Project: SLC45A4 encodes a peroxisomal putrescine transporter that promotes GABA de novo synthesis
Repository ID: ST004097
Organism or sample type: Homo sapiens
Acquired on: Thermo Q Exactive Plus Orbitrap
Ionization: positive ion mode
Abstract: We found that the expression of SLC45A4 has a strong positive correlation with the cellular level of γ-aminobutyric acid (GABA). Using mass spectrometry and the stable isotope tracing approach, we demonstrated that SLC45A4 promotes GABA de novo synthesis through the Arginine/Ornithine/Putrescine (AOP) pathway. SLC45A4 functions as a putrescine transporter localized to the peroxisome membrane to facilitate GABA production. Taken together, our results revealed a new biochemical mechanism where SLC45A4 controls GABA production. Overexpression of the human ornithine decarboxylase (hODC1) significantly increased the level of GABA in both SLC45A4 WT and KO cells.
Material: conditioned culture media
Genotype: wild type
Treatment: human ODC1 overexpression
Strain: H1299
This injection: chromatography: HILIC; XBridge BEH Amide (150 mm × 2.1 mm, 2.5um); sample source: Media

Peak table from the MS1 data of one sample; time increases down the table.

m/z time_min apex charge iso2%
197.122 17.71 7.3e4 - -
141.066 17.71 4.8e4 - -
211.096 17.72 6.3e4 - -
131.082 17.72 4.9e4 - -
179.128 17.73 5.1e4 - -
240.132 17.75 8.3e4 - -
255.207 17.75 4.7e4 - -
95.086 17.78 4.8e4 - -
355.233 17.79 8.6e4 - -
288.254 17.79 4.6e4 - -
211.097 17.79 7.5e4 - -
392.265 17.79 7.0e4 - -
415.780 17.79 5.8e4 - -
222.170 17.79 5.0e4 - -
250.179 17.79 4.6e4 - -
264.254 17.80 9.3e4 - -
213.153 17.80 6.8e4 - -
301.141 17.80 5.6e4 - -
394.353 17.80 4.9e4 - -
306.300 17.80 4.6e4 - -
402.212 17.80 4.6e4 - -
183.113 17.80 4.5e4 - -
84.056 17.80 4.8e4 - -
395.240 17.80 4.6e4 - -
276.196 17.82 6.1e4 - -
286.249 17.82 5.3e4 - -
438.380 17.82 5.0e4 - -
351.178 17.82 4.6e4 - -
189.074 17.82 2.4e5 - -
304.285 17.82 1.4e5 - -
370.244 17.82 6.9e4 - -
278.212 17.82 6.1e4 - -
272.259 17.82 5.5e4 - -
226.165 17.82 4.8e4 - -
406.280 17.83 1.6e5 - -
227.212 17.83 7.0e4 - -
246.170 17.83 4.9e4 - -
373.176 17.83 4.5e4 - -
228.150 17.84 7.0e4 - -
197.128 17.84 4.9e4 - -
115.076 17.85 9.1e4 - -
211.097 17.85 7.4e4 - -
399.178 17.85 5.6e4 - -
503.331 17.85 5.5e4 - -
154.086 17.86 4.6e4 - -
365.136 17.87 2.0e5 - -
234.134 17.87 2.0e5 - -
182.118 17.87 1.7e5 - -
238.165 17.87 7.8e4 - -
284.295 17.87 5.8e4 - -
388.212 17.87 5.6e4 - -
117.066 17.87 5.0e4 - -
210.185 17.87 4.8e4 - -
311.206 17.87 1.7e5 - -
302.269 17.87 6.8e4 - -
429.369 17.87 5.3e4 - -
214.180 17.87 5.2e4 - -
306.301 17.87 4.6e4 - -
243.084 17.87 4.6e4 - -
247.227 17.88 8.5e4 - -
150.113 17.88 4.8e4 - -
267.181 17.89 1.4e5 - -
230.248 17.89 1.3e5 - -
394.302 17.89 6.6e4 - -
227.128 17.89 5.0e4 - -
240.885 17.89 5.7e4 - -
203.934 17.90 6.3e4 - -
157.050 17.90 4.5e4 - -
449.338 17.90 5.5e4 - -
186.149 17.90 5.5e4 - -
393.298 17.91 2.9e5 - -
233.079 17.91 1.0e5 - -
413.267 17.91 9.1e4 - -
289.293 17.91 7.9e4 - -
151.087 17.91 6.3e4 - -
240.196 17.91 5.4e4 - -
366.140 17.91 4.8e4 - -
240.181 17.92 7.4e4 - -
180.160 17.92 5.8e4 - -
109.102 17.92 5.2e4 - -
416.374 17.92 9.7e4 - -
326.218 17.92 8.3e4 - -
227.176 17.92 6.5e4 - -
163.133 17.93 2.1e5 - -
237.144 17.93 1.0e5 - -
414.270 17.93 7.6e4 - -
150.092 17.93 5.6e4 - -
228.160 17.93 5.1e4 - -
337.105 17.93 1.9e5 - -
282.191 17.93 8.6e4 - -
107.967 17.93 5.1e4 - -
194.139 17.93 4.7e4 - -
261.110 17.94 2.4e5 - -
241.148 17.94 4.8e4 - -
222.149 17.95 6.1e4 - -
384.326 17.95 5.5e4 - -
268.212 17.95 4.6e4 - -
274.274 17.95 1.0e5 - -
244.227 17.95 6.9e4 - -
180.102 17.97 1.1e5 - -
196.133 17.97 5.6e4 - -
182.191 17.97 5.1e4 - -
441.298 17.98 1.9e5 1 -
123.100 17.98 1.4e5 - -
108.081 17.98 4.6e4 - -
253.191 17.99 5.0e4 - -
464.374 17.99 4.5e4 - -
477.369 17.99 8.4e4 - -
162.092 17.99 5.6e4 - -
488.395 18.00 2.5e5 1 -
195.186 18.00 5.1e4 - -
493.350 18.00 4.8e4 - -
154.123 18.02 8.4e4 - -
552.198 18.02 5.1e4 - -
284.331 18.03 5.2e4 - -
123.092 18.03 4.6e4 - -
304.300 18.04 4.8e4 - -
156.139 18.05 1.7e5 - -
425.363 18.06 5.8e4 - -
244.264 18.07 1.8e5 - -
447.347 18.08 2.4e5 1 -
198.149 18.09 1.1e5 - -
174.149 18.09 6.7e4 - -
469.329 18.09 5.9e4 - -
233.100 18.13 5.8e4 - -
222.063 18.14 4.9e4 - -
219.175 18.15 5.8e4 - -
163.983 18.17 5.9e4 - -
384.208 18.19 2.3e5 - -
230.989 18.20 1.3e5 - -
254.005 18.21 2.1e5 - -
214.253 18.22 5.1e4 - -
200.201 18.24 7.8e4 - -
368.426 18.28 9.6e4 - -
610.185 18.29 7.5e4 1 -
721.507 18.34 1.9e5 - -
663.454 18.34 1.5e5 1 -
681.484 18.34 2.6e5 1 -
722.511 18.37 9.8e4 - -
299.110 18.41 1.2e5 - -
301.056 18.42 6.0e4 - -
684.204 18.43 1.6e5 1 49
624.237 18.49 5.6e4 - -
158.191 18.50 6.3e4 - -
202.180 18.51 2.0e5 - -
232.023 18.51 1.2e5 - -
649.466 18.61 7.2e4 - -
758.222 18.62 2.0e5 1 59
628.375 18.62 7.6e4 - -
761.221 18.64 6.1e4 - -
292.056 18.65 5.6e4 - -
390.046 18.67 5.2e4 - -
699.256 18.68 1.2e5 1 -
698.256 18.72 1.9e5 - -
237.160 18.72 7.8e4 - -
250.181 18.73 4.8e4 - -
144.139 18.73 4.6e4 - -
470.155 18.76 5.1e4 - -
266.175 18.79 4.6e4 - -
179.118 18.81 6.7e4 - -
833.242 18.85 8.9e4 1 50
257.190 18.85 5.5e4 - -
238.180 18.86 8.3e4 - -
386.075 18.86 5.7e4 - -
832.241 18.87 1.1e5 - -
268.212 18.87 4.6e4 - -
103.087 18.87 1.1e5 - -
396.128 18.87 4.6e4 - -
247.154 18.87 4.6e4 - -
182.191 18.92 1.4e5 - -
357.096 18.92 5.7e4 - -
204.102 18.92 4.9e4 - -
256.264 18.93 1.2e5 - -
325.213 18.93 4.8e4 - -
191.164 18.94 4.6e4 - -
144.175 18.96 8.3e4 - -
217.084 18.96 5.8e4 - -
199.073 19.00 1.2e5 - -
774.273 19.00 5.7e4 - -
772.274 19.04 9.9e4 1 -
368.064 19.04 5.7e4 - -
267.196 19.04 4.7e4 - -
400.254 19.04 4.7e4 - -
160.062 19.08 2.0e5 - -
141.066 19.08 5.2e4 - -
279.074 19.09 1.2e5 - -
228.071 19.09 7.5e4 - -
200.057 19.10 5.4e4 - -
161.046 19.12 6.2e4 - -
243.064 19.12 9.1e4 - -
296.101 19.13 2.3e5 - -
241.095 19.13 8.4e4 - -
326.196 19.13 5.1e4 - -
302.090 19.13 6.3e4 - -
210.041 19.15 1.0e5 - -
178.073 19.17 5.1e4 - -
216.099 19.17 5.3e4 - -
266.079 19.18 5.5e4 - -
294.207 19.20 1.5e5 - -
344.207 19.20 5.7e4 - -
